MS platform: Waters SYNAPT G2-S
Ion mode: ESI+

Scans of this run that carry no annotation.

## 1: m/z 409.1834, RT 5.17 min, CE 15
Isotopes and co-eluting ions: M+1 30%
-----
371.810 = 832
350.187 = 628
347.141 = 502
338.929 = 549
316.289 = 534
299.229 = 518
293.816 = 487
286.154 = 659
278.885 = 487
257.185 = 643
239.184 = 487
235.130 = 999
211.132 = 643
199.914 = 958
190.065 = 643
146.106 = 942
109.104 = 612
109.065 = 518
-----

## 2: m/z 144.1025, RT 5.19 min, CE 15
-----
144.106 = 212
144.102 = 999
116.055 = 531
105.958 = 352
102.954 = 348
-----

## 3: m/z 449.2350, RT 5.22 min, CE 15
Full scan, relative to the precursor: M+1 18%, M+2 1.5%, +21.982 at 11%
-----
449.235 = 999
392.236 = 94
391.232 = 470
365.099 = 42
363.080 = 32
349.181 = 42
311.068 = 51
285.793 = 76
275.121 = 51
273.148 = 30
233.965 = 62
223.928 = 32
219.084 = 41
200.074 = 33
192.147 = 40
174.878 = 28
148.079 = 29
121.104 = 30
-----

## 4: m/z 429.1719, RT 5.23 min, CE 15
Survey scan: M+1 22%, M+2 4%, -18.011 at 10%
-----
429.176 = 185
350.163 = 67
306.091 = 51
278.061 = 70
266.791 = 67
257.149 = 51
255.145 = 104
253.150 = 130
253.140 = 999
247.087 = 68
233.015 = 48
227.012 = 67
180.106 = 96
178.999 = 101
175.046 = 61
155.987 = 56
154.064 = 67
133.104 = 61
-----

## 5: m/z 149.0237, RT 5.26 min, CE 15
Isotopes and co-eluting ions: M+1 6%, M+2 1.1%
-----
149.025 = 999
122.070 = 500
121.029 = 683
-----

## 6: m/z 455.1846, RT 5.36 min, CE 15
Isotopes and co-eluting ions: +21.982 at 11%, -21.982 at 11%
-----
375.654 = 74
337.065 = 72
328.171 = 119
323.053 = 68
322.125 = 98
309.077 = 107
280.165 = 201
279.156 = 517
247.133 = 146
222.977 = 71
215.114 = 68
202.081 = 74
174.077 = 84
155.086 = 74
153.039 = 80
152.078 = 121
151.075 = 999
123.081 = 148
-----

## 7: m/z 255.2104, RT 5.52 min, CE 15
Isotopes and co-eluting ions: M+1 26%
-----
210.905 = 336
206.107 = 459
199.076 = 326
198.082 = 316
196.076 = 326
185.100 = 326
183.068 = 367
175.002 = 673
159.118 = 408
155.073 = 377
154.073 = 336
151.926 = 479
143.062 = 398
142.077 = 540
140.071 = 326
137.128 = 316
132.903 = 999
127.053 = 398
-----

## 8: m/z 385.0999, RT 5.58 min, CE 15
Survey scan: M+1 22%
-----
310.014 = 123
303.982 = 55
277.831 = 55
256.094 = 80
243.874 = 64
239.095 = 68
218.043 = 53
213.137 = 55
195.102 = 93
164.091 = 64
164.032 = 999
163.147 = 88
163.076 = 134
159.081 = 55
154.066 = 176
152.980 = 70
134.002 = 53
106.065 = 51
-----

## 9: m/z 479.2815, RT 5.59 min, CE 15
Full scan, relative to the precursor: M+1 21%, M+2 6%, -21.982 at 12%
-----
479.281 = 999
455.230 = 12
454.912 = 14
438.245 = 12
436.260 = 12
361.158 = 13
357.174 = 12
330.056 = 11
305.207 = 14
305.165 = 16
303.122 = 13
298.130 = 12
271.104 = 16
266.989 = 20
183.049 = 13
157.968 = 15
121.100 = 13
112.968 = 12
-----

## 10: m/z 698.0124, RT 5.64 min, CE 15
-----
694.522 = 360
694.021 = 265
673.561 = 187
673.498 = 293
665.745 = 226
665.632 = 254
663.007 = 265
654.988 = 187
644.499 = 304
637.491 = 289
635.623 = 459
581.692 = 198
378.129 = 205
362.251 = 198
183.151 = 233
165.131 = 300
138.069 = 268
110.072 = 999
-----

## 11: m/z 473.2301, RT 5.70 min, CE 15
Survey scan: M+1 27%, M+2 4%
-----
473.233 = 166
446.660 = 217
415.204 = 105
355.992 = 186
337.985 = 252
319.001 = 105
318.136 = 120
300.162 = 114
299.145 = 302
298.150 = 176
298.140 = 999
296.186 = 199
291.966 = 111
251.125 = 190
242.055 = 108
130.085 = 188
126.162 = 114
107.050 = 105
-----

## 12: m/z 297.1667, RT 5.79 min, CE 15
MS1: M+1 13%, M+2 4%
-----
233.102 = 784
221.078 = 569
208.110 = 443
181.078 = 810
180.093 = 544
179.073 = 835
175.110 = 506
175.079 = 595
162.021 = 430
149.182 = 417
133.102 = 455
133.084 = 468
125.057 = 430
122.138 = 455
119.089 = 734
113.045 = 569
107.086 = 999
102.987 = 417
-----

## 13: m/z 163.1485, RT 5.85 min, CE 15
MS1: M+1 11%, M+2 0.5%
-----
139.056 = 615
137.060 = 519
126.047 = 496
115.054 = 999
108.093 = 653
107.050 = 440
106.074 = 711
-----

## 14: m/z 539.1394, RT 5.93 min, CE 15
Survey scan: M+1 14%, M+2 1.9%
-----
363.109 = 185
362.106 = 512
361.102 = 250
346.100 = 48
345.098 = 344
344.096 = 999
343.093 = 542
284.085 = 46
283.080 = 151
282.075 = 119
268.092 = 187
267.088 = 153
252.061 = 202
251.057 = 155
236.067 = 53
224.066 = 78
223.058 = 156
222.055 = 126
-----

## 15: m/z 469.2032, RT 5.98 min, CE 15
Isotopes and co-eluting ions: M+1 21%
-----
469.203 = 84
345.175 = 46
297.168 = 41
296.194 = 38
296.128 = 72
295.190 = 80
295.180 = 39
295.152 = 41
294.179 = 207
293.172 = 999
293.134 = 42
289.814 = 40
277.182 = 47
222.094 = 74
213.155 = 42
165.091 = 150
145.101 = 50
142.941 = 68
-----

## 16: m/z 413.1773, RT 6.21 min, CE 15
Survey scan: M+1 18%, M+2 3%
-----
395.240 = 543
261.121 = 427
251.095 = 550
249.183 = 507
239.161 = 623
237.146 = 823
235.134 = 804
225.168 = 855
215.107 = 427
205.159 = 688
145.100 = 912
143.088 = 491
135.117 = 934
129.071 = 558
123.044 = 999
119.086 = 646
117.070 = 688
105.070 = 623
-----

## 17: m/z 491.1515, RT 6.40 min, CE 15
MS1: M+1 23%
-----
448.051 = 69
411.140 = 53
318.140 = 152
317.135 = 999
315.123 = 57
315.117 = 89
314.174 = 83
281.226 = 59
231.093 = 74
229.087 = 579
201.091 = 76
197.060 = 177
189.016 = 271
177.980 = 225
170.069 = 146
169.120 = 127
169.064 = 386
141.071 = 196
-----

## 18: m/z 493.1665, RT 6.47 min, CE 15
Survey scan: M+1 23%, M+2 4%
-----
493.167 = 78
373.739 = 380
320.137 = 72
319.185 = 46
319.160 = 49
319.148 = 47
318.136 = 106
317.135 = 999
316.191 = 68
281.223 = 47
253.918 = 323
247.102 = 52
234.215 = 61
189.017 = 101
188.048 = 60
169.118 = 63
148.076 = 97
137.061 = 60
-----

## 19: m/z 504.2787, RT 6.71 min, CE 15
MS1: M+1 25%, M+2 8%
-----
504.278 = 202
381.205 = 11
331.223 = 16
331.192 = 10
331.156 = 13
330.212 = 18
330.175 = 220
329.211 = 27
329.172 = 999
328.246 = 13
328.189 = 42
313.178 = 12
281.141 = 20
269.176 = 31
199.021 = 13
168.076 = 11
162.114 = 15
131.090 = 20
-----

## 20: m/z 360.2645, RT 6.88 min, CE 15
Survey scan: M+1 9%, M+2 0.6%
-----
360.265 = 999
338.286 = 190
275.226 = 225
271.804 = 281
219.127 = 246
196.778 = 190
192.879 = 606
162.855 = 193
158.808 = 154
156.146 = 274
155.143 = 260
145.104 = 289
144.103 = 528
138.136 = 603
137.134 = 416
125.106 = 424
122.153 = 196
106.082 = 203
-----

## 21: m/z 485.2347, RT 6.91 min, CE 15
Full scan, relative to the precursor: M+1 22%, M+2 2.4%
-----
373.183 = 326
363.104 = 213
312.160 = 267
309.232 = 262
309.203 = 860
305.147 = 267
291.158 = 258
251.098 = 198
234.983 = 242
229.089 = 193
217.034 = 213
189.093 = 218
183.946 = 317
161.100 = 193
145.103 = 203
139.973 = 242
134.987 = 999
128.061 = 262
-----

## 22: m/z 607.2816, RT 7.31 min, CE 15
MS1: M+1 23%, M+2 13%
-----
583.690 = 999
565.243 = 717
549.146 = 897
545.262 = 717
444.180 = 717
433.154 = 768
432.285 = 794
431.308 = 743
403.188 = 871
392.108 = 794
275.145 = 692
259.079 = 922
216.093 = 794
211.005 = 768
209.085 = 743
203.888 = 793
198.027 = 692
160.990 = 794
-----

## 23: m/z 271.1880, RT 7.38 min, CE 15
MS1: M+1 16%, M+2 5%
-----
255.208 = 355
233.121 = 170
230.827 = 180
213.167 = 161
196.911 = 156
189.163 = 303
170.179 = 999
161.134 = 563
157.103 = 221
147.116 = 267
146.110 = 208
145.103 = 365
144.092 = 156
133.097 = 213
131.085 = 322
129.074 = 197
116.061 = 294
105.070 = 289
-----

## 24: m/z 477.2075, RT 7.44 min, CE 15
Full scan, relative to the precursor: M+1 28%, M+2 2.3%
-----
439.303 = 128
438.293 = 110
347.235 = 158
331.912 = 98
330.202 = 135
301.173 = 101
287.223 = 115
287.204 = 132
284.195 = 121
250.049 = 118
246.091 = 104
222.054 = 160
206.119 = 146
194.058 = 234
165.889 = 999
149.058 = 104
134.026 = 115
123.056 = 175
-----

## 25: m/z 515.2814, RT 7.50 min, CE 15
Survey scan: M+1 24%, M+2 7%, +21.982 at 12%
-----
373.122 = 190
339.249 = 261
339.187 = 206
339.096 = 234
330.083 = 223
311.085 = 141
297.218 = 234
284.199 = 201
268.126 = 185
265.197 = 195
238.112 = 147
234.084 = 146
187.008 = 179
157.098 = 157
149.023 = 999
148.983 = 147
121.026 = 157
105.073 = 266
-----

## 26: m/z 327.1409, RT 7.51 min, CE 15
-----
310.098 = 649
288.054 = 674
270.280 = 500
254.203 = 699
227.105 = 575
224.071 = 949
223.101 = 874
213.044 = 999
200.086 = 699
195.118 = 724
180.867 = 475
180.058 = 475
162.974 = 400
158.959 = 500
153.073 = 475
148.088 = 874
135.121 = 500
130.977 = 599
-----

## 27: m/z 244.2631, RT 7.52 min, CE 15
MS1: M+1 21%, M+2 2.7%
-----
227.082 = 400
220.954 = 375
211.058 = 500
202.107 = 375
195.115 = 575
162.059 = 425
161.130 = 624
160.098 = 475
159.123 = 799
153.071 = 999
145.062 = 375
118.071 = 450
101.954 = 599
-----

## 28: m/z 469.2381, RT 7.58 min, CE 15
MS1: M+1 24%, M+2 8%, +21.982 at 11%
-----
386.307 = 224
370.433 = 265
369.128 = 999
368.807 = 245
306.119 = 805
296.278 = 285
296.224 = 204
295.226 = 744
245.100 = 296
222.139 = 285
202.018 = 347
199.021 = 346
159.118 = 194
146.112 = 296
135.083 = 336
133.099 = 200
129.068 = 235
128.890 = 204
-----

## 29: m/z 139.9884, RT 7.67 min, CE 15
-----
129.065 = 999
-----

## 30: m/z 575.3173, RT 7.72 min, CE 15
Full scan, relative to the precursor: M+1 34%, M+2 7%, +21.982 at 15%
-----
557.337 = 450
505.500 = 588
487.787 = 509
479.193 = 470
456.201 = 588
442.134 = 803
401.264 = 463
396.161 = 744
375.149 = 450
370.102 = 764
343.183 = 607
332.246 = 470
327.849 = 509
326.242 = 705
272.141 = 588
241.013 = 666
145.103 = 490
138.055 = 999
-----

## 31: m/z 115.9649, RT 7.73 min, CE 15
-----
106.795 = 999
-----

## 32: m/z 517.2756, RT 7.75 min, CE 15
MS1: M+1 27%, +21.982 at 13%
-----
517.275 = 158
491.233 = 237
413.181 = 152
396.672 = 165
384.000 = 214
381.873 = 166
379.870 = 178
355.146 = 152
342.246 = 290
341.248 = 999
341.240 = 575
304.745 = 191
279.975 = 214
265.701 = 181
208.246 = 175
176.041 = 696
174.100 = 171
150.098 = 547
-----

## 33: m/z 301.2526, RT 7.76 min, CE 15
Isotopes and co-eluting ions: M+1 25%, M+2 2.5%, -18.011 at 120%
-----
274.071 = 838
245.946 = 580
231.817 = 741
225.074 = 999
215.181 = 999
197.081 = 741
196.083 = 451
175.147 = 548
174.125 = 516
167.084 = 546
166.090 = 516
153.025 = 773
149.132 = 709
147.081 = 838
146.073 = 774
145.065 = 902
133.102 = 774
-----

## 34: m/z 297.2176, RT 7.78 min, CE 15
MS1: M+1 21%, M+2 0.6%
-----
265.193 = 766
254.105 = 533
240.234 = 633
223.072 = 733
214.125 = 533
196.855 = 599
187.109 = 733
184.887 = 966
160.909 = 666
147.121 = 633
143.885 = 566
143.087 = 999
136.039 = 699
131.085 = 799
123.054 = 833
116.961 = 500
-----

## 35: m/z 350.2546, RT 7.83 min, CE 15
-----
350.250 = 361
339.324 = 513
310.138 = 527
263.136 = 319
261.836 = 444
248.273 = 291
239.177 = 250
225.169 = 291
225.041 = 233
221.049 = 541
207.997 = 304
184.056 = 500
181.882 = 389
172.122 = 236
143.090 = 999
115.060 = 805
114.902 = 231
105.071 = 597
-----

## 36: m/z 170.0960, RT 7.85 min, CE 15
-----
170.093 = 696
158.106 = 575
151.052 = 480
132.080 = 999
131.085 = 666
129.072 = 515
127.055 = 575
115.961 = 454
-----

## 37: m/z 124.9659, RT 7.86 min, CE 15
-----
116.371 = 999
-----

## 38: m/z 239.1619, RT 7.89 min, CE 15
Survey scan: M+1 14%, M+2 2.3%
-----
226.080 = 413
221.049 = 912
198.002 = 456
189.112 = 999
170.093 = 304
142.942 = 451
131.087 = 717
110.072 = 739
-----

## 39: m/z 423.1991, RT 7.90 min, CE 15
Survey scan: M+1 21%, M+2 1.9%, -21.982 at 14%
-----
423.202 = 715
388.186 = 146
387.403 = 99
386.181 = 138
366.250 = 60
317.817 = 65
315.129 = 95
307.198 = 86
281.109 = 90
232.095 = 65
224.227 = 999
212.949 = 103
212.207 = 116
180.891 = 60
173.003 = 112
153.000 = 86
145.100 = 134
107.898 = 65
-----

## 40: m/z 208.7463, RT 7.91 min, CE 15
-----
198.963 = 999
184.074 = 165
171.137 = 155
150.104 = 185
133.066 = 340
127.006 = 505
-----

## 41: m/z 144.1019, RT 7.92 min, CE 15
-----
132.069 = 999
-----

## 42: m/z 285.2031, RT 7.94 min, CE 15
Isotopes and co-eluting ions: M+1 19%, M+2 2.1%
-----
285.204 = 999
279.890 = 73
267.042 = 58
261.879 = 578
259.872 = 370
246.166 = 62
243.101 = 79
240.068 = 112
233.257 = 60
221.085 = 58
203.140 = 93
192.152 = 87
155.085 = 118
149.964 = 54
149.097 = 58
132.085 = 64
128.030 = 98
114.911 = 89
-----

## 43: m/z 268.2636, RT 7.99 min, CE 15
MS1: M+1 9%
-----
238.104 = 464
227.152 = 303
227.052 = 999
214.080 = 250
213.008 = 428
209.073 = 518
187.929 = 446
185.135 = 303
168.008 = 303
157.098 = 410
157.074 = 410
128.080 = 678
123.063 = 268
-----

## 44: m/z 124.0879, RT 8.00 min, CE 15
-----
124.089 = 999
-----

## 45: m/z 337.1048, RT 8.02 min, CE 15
-----
337.107 = 183
333.855 = 137
332.193 = 156
324.074 = 179
282.334 = 266
274.747 = 183
269.110 = 202
257.992 = 999
218.897 = 142
202.123 = 156
171.808 = 179
166.841 = 188
165.076 = 247
152.185 = 147
129.072 = 156
126.907 = 133
121.099 = 133
116.881 = 385
-----

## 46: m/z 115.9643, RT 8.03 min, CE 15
-----
100.067 = 999
-----

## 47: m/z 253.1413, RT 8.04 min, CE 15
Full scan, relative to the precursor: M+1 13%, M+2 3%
-----
253.138 = 626
239.082 = 322
229.155 = 390
200.071 = 356
199.144 = 525
171.121 = 643
159.116 = 576
153.076 = 559
143.087 = 677
138.038 = 457
135.910 = 593
133.104 = 508
132.087 = 406
131.087 = 356
129.070 = 305
129.000 = 406
119.088 = 610
105.072 = 999
-----

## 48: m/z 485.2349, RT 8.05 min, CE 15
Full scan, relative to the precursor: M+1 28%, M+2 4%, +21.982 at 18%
-----
485.233 = 999
457.192 = 416
435.526 = 395
420.994 = 416
403.101 = 312
372.163 = 312
354.165 = 416
343.961 = 395
332.197 = 291
316.191 = 812
283.873 = 333
283.757 = 395
256.119 = 333
153.024 = 333
135.117 = 395
121.028 = 541
108.082 = 395
107.084 = 312
-----

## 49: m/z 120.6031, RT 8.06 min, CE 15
-----
104.173 = 999
-----

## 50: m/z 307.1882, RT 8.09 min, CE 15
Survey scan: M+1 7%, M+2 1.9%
-----
250.140 = 500
249.056 = 375
238.164 = 395
229.048 = 479
227.858 = 416
209.872 = 999
204.090 = 582
191.863 = 458
183.004 = 395
179.055 = 749
174.135 = 687
167.086 = 645
155.061 = 395
149.999 = 395
149.140 = 353
125.097 = 354
119.086 = 687
118.959 = 749
-----

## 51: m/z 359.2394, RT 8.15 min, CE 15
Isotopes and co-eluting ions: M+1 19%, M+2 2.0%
-----
359.239 = 999
350.968 = 13
347.985 = 14
302.045 = 12
265.963 = 55
251.143 = 14
239.025 = 14
237.167 = 15
228.916 = 14
228.884 = 12
189.956 = 12
185.116 = 12
168.809 = 14
158.143 = 16
145.102 = 18
120.044 = 20
118.037 = 12
113.979 = 13
-----

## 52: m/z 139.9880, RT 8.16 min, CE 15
-----
126.951 = 999
122.070 = 98
106.589 = 564
104.258 = 90
-----

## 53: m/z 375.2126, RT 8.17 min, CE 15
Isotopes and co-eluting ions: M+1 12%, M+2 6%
-----
335.083 = 333
319.123 = 380
278.969 = 380
274.791 = 500
269.303 = 357
255.232 = 333
240.267 = 999
193.055 = 333
191.124 = 380
165.066 = 333
117.066 = 333
116.060 = 380
106.071 = 547
105.070 = 833
-----

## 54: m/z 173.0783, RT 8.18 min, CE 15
-----
167.623 = 33
167.570 = 999
161.482 = 51
133.933 = 105
127.056 = 37
-----

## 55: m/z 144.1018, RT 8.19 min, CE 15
-----
144.105 = 999
103.059 = 881
100.958 = 881
-----

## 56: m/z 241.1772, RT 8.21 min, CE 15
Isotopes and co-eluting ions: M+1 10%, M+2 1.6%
-----
241.177 = 105
234.753 = 88
230.061 = 63
227.010 = 85
225.103 = 65
219.045 = 60
199.145 = 70
184.111 = 100
183.121 = 93
166.144 = 60
165.916 = 68
165.153 = 98
157.971 = 78
140.092 = 65
139.912 = 80
122.997 = 60
103.945 = 999
101.906 = 70
-----

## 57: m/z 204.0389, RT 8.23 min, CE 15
-----
177.138 = 666
163.050 = 575
128.062 = 848
122.087 = 999
120.838 = 757
-----

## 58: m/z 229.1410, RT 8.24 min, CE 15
-----
216.085 = 260
214.051 = 188
169.055 = 145
149.934 = 999
129.013 = 115
128.064 = 109
-----

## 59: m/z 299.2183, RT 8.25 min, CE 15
-----
290.850 = 999
239.118 = 150
227.178 = 75
222.132 = 107
214.153 = 91
205.173 = 81
200.144 = 236
177.129 = 106
174.914 = 161
173.094 = 145
171.116 = 188
157.868 = 97
156.093 = 86
153.067 = 124
133.865 = 102
-----

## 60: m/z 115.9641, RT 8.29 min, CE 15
-----
113.488 = 166
113.342 = 176
112.189 = 139
111.576 = 203
111.273 = 139
110.896 = 139
110.260 = 148
102.539 = 139
101.623 = 213
101.435 = 389
101.422 = 490
101.411 = 213
100.838 = 999
-----

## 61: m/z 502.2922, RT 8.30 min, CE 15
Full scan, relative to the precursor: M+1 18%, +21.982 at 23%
-----
480.490 = 365
478.809 = 365
474.203 = 692
418.251 = 615
405.148 = 384
400.451 = 577
398.744 = 384
390.771 = 768
384.149 = 577
380.159 = 461
348.154 = 711
333.125 = 365
329.705 = 999
275.106 = 365
197.888 = 538
164.930 = 577
156.983 = 346
106.985 = 442
-----

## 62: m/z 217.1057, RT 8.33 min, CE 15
-----
143.074 = 468
135.040 = 562
133.935 = 593
133.101 = 937
129.068 = 437
128.062 = 656
121.076 = 468
108.088 = 999
-----

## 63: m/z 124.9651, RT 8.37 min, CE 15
-----
124.087 = 999
-----

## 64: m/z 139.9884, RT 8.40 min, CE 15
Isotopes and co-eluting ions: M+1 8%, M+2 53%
-----
136.019 = 767
133.028 = 634
127.834 = 734
123.094 = 534
121.974 = 600
117.912 = 534
115.886 = 801
113.925 = 999
112.081 = 567
108.095 = 767
106.978 = 528
102.955 = 467
102.055 = 634
100.957 = 534
-----

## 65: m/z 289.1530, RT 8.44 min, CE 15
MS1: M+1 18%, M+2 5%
-----
249.031 = 692
242.110 = 563
188.118 = 512
152.119 = 359
131.085 = 410
118.122 = 999
116.949 = 563
110.974 = 384
106.063 = 359
103.054 = 487
-----

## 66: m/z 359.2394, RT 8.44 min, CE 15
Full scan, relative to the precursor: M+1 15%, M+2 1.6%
-----
359.240 = 948
343.254 = 74
342.133 = 123
341.910 = 123
319.176 = 128
297.281 = 113
284.861 = 999
267.118 = 113
263.867 = 98
251.989 = 79
241.139 = 118
215.110 = 93
159.114 = 74
119.075 = 108
105.072 = 128
-----

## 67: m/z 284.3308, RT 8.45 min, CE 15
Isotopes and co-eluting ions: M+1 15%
-----
284.329 = 375
244.139 = 549
242.062 = 649
227.078 = 400
216.096 = 494
209.097 = 375
205.154 = 375
193.968 = 450
190.084 = 524
184.889 = 999
138.996 = 724
132.043 = 450
105.070 = 425
-----

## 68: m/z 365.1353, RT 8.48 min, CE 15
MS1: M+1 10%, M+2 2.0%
-----
365.139 = 999
360.404 = 336
353.807 = 263
344.117 = 343
318.946 = 431
311.251 = 351
271.175 = 402
232.116 = 387
166.198 = 255
155.030 = 321
154.057 = 278
139.003 = 256
131.085 = 285
130.829 = 343
125.996 = 490
121.019 = 248
104.007 = 270
100.000 = 241
-----

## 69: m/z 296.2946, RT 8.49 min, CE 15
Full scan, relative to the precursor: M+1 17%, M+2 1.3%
-----
269.228 = 465
233.175 = 417
199.856 = 418
197.120 = 674
181.028 = 535
176.053 = 697
174.856 = 465
173.878 = 535
173.106 = 535
173.000 = 627
168.864 = 418
148.085 = 999
145.103 = 488
137.095 = 511
133.898 = 418
121.920 = 651
116.062 = 535
103.980 = 465
-----

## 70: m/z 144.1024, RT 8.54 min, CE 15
-----
144.102 = 856
140.952 = 412
139.824 = 460
137.164 = 285
136.144 = 412
135.162 = 301
133.882 = 587
131.137 = 254
128.049 = 999
123.914 = 238
122.974 = 238
119.088 = 428
117.136 = 507
115.016 = 349
112.876 = 301
110.925 = 412
109.957 = 281
107.916 = 238
-----

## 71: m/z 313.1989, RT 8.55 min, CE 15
-----
313.195 = 54
296.335 = 92
296.006 = 999
280.040 = 51
214.946 = 639
171.094 = 59
153.921 = 56
150.064 = 131
132.052 = 48
-----

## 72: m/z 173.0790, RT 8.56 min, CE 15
-----
144.083 = 999
131.086 = 659
116.925 = 340
115.054 = 863
-----

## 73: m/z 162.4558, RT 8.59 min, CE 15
-----
117.056 = 999
102.780 = 891
-----

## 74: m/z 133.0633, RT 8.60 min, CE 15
-----
121.089 = 999
100.955 = 988
-----
